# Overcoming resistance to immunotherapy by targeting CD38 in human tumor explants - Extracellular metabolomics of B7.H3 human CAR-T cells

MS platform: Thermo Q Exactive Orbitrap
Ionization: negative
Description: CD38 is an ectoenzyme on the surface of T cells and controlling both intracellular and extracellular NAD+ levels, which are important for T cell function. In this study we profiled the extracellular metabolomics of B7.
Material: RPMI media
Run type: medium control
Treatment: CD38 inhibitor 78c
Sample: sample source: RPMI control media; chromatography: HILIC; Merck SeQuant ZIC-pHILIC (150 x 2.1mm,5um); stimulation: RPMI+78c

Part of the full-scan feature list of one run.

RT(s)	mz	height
286	176.028	6.0e5
286	138.075	2.8e5
286	174.056	2.8e5
287	221.066	1.1e6
287	164.064	1.0e6
287	312.108	4.1e5
287	239.140	4.0e5
287	125.024	2.7e5
287	307.141	2.6e5
288	132.056	1.1e6
288	121.052	1.0e6
288	148.051	9.4e5
288	163.062	8.8e5
288	145.051	8.8e5
288	131.036	8.5e5
288	175.062	8.0e5
288	136.051	7.9e5
288	122.036	7.3e5
288	159.067	5.5e5
288	133.051	5.4e5
288	157.052	5.0e5
288	83.025	4.6e5
288	110.036	3.9e5
288	120.056	3.9e5
288	91.030	3.8e5
288	82.041	3.8e5
288	164.061	3.6e5
288	124.051	3.6e5
288	81.046	3.3e5
288	183.029	3.2e5
288	164.083	2.9e5
288	152.046	2.8e5
288	154.062	2.8e5
288	244.099	2.5e5
289	541.112	8.2e5
289	337.068	4.1e5
289	258.076	3.9e5
289	305.096	3.2e5
289	277.056	3.2e5
289	254.078	3.2e5
289	83.014	2.9e5
289	164.094	2.8e5
289	71.019	2.7e5
289	437.213	2.5e5
290	101.024	1.1e6
290	189.004	9.9e5
290	570.213	9.5e5
290	546.154	8.1e5
290	322.077	6.8e5
290	229.035	4.5e5
290	164.128	3.0e5
290	574.143	2.6e5
290	281.098	2.5e5
290	414.098	2.5e5
291	454.065	1.7e6
291	197.076	5.8e5
291	253.075	3.9e5
293	595.172	1.7e6
293	265.074	9.3e5
293	156.075	6.8e5
293	307.135	5.5e5
293	258.007	4.8e5
293	659.222	3.9e5
293	196.052	3.4e5
293	161.009	3.2e5
294	204.064	9.9e5
294	165.069	9.5e5
294	306.058	3.7e5
294	350.036	3.6e5
294	231.141	3.6e5
294	279.038	3.2e5
294	94.983	2.5e5
295	107.036	2.2e6
295	173.095	1.6e6
295	164.077	1.2e6
295	131.036	9.4e5
295	154.947	8.1e5
295	148.051	7.5e5
295	122.036	7.0e5
295	145.052	6.5e5
295	408.141	6.5e5
295	121.052	6.2e5
295	134.036	5.3e5
295	192.066	5.0e5
295	410.087	4.8e5
295	265.044	4.7e5
295	141.019	4.5e5
295	118.041	4.2e5
295	353.097	3.7e5
295	351.132	3.4e5
295	166.062	2.5e5
295	180.066	2.5e5
296	310.111	1.3e6
296	352.105	1.2e6
296	274.127	8.1e5
296	173.009	8.0e5
296	192.048	7.5e5
296	323.139	6.5e5
296	144.030	6.0e5
296	208.061	5.0e5
296	162.056	4.0e5
296	343.088	3.1e5
296	164.085	2.9e5
296	277.144	2.5e5
297	518.126	2.3e6
297	393.112	2.1e6
297	258.061	1.5e6
297	266.118	8.3e5
297	171.030	6.8e5
297	273.072	6.5e5
297	228.051	6.0e5
297	190.018	4.6e5
297	525.117	3.4e5
297	153.019	3.2e5
297	244.119	3.2e5
297	78.137	3.1e5
297	248.973	2.6e5
297	78.136	2.6e5
297	190.087	2.5e5
298	644.250	8.6e5
298	323.106	8.4e5
298	745.223	3.8e5
298	317.051	3.7e5
299	197.009	6.7e5
301	520.122	2.8e5
302	245.077	1.5e6
302	172.098	3.1e5
302	145.070	2.6e5
303	146.046	1.7e6
303	188.986	1.1e6
303	241.035	4.6e5
304	128.035	2.2e6
304	203.111	4.1e5
304	197.056	2.5e5
305	435.063	4.8e5
305	645.254	2.4e5
306	185.093	5.0e5
308	187.108	4.0e5
309	176.071	9.5e5
309	100.040	9.0e5
309	196.028	7.6e5
309	130.051	5.0e5
309	230.066	5.0e5
309	182.046	4.6e5
309	116.071	4.5e5
309	135.066	2.8e5
309	147.066	2.4e5
310	98.025	1.2e6
310	82.954	4.3e5
310	525.066	3.5e5
310	232.119	3.1e5
310	135.045	2.7e5
314	117.036	9.4e5
314	226.083	5.7e5
314	367.081	5.1e5
314	289.104	3.5e5
314	217.035	3.4e5
314	136.028	2.7e5
314	172.987	2.4e5
316	103.040	2.2e6
316	157.013	1.8e6
316	552.164	9.1e5
316	293.051	6.2e5
316	116.040	2.6e5
317	390.130	2.8e5
317	507.202	2.4e5
318	260.049	3.8e5
319	330.063	2.4e5
320	359.062	2.5e6
320	142.051	1.3e6
320	110.024	1.1e6
320	160.061	4.9e5
320	263.051	3.2e5
320	140.035	3.0e5
323	247.045	6.6e5
323	347.042	2.6e5
323	188.056	2.6e5
324	413.083	1.5e6
324	189.057	7.9e5
324	199.024	7.0e5
324	463.035	5.7e5
324	360.065	4.3e5
325	216.087	1.3e6
325	257.030	9.9e5
325	130.046	6.7e5
325	448.162	6.2e5
325	188.061	2.9e5
325	84.045	2.6e5
325	214.108	2.6e5
326	328.981	1.5e6
326	302.068	1.2e6
326	130.078	6.4e5
326	137.024	5.6e5
326	327.984	4.8e5
326	169.098	4.5e5
326	207.077	3.9e5
326	289.155	3.8e5
326	301.072	3.4e5
326	152.035	3.2e5
326	463.072	3.1e5
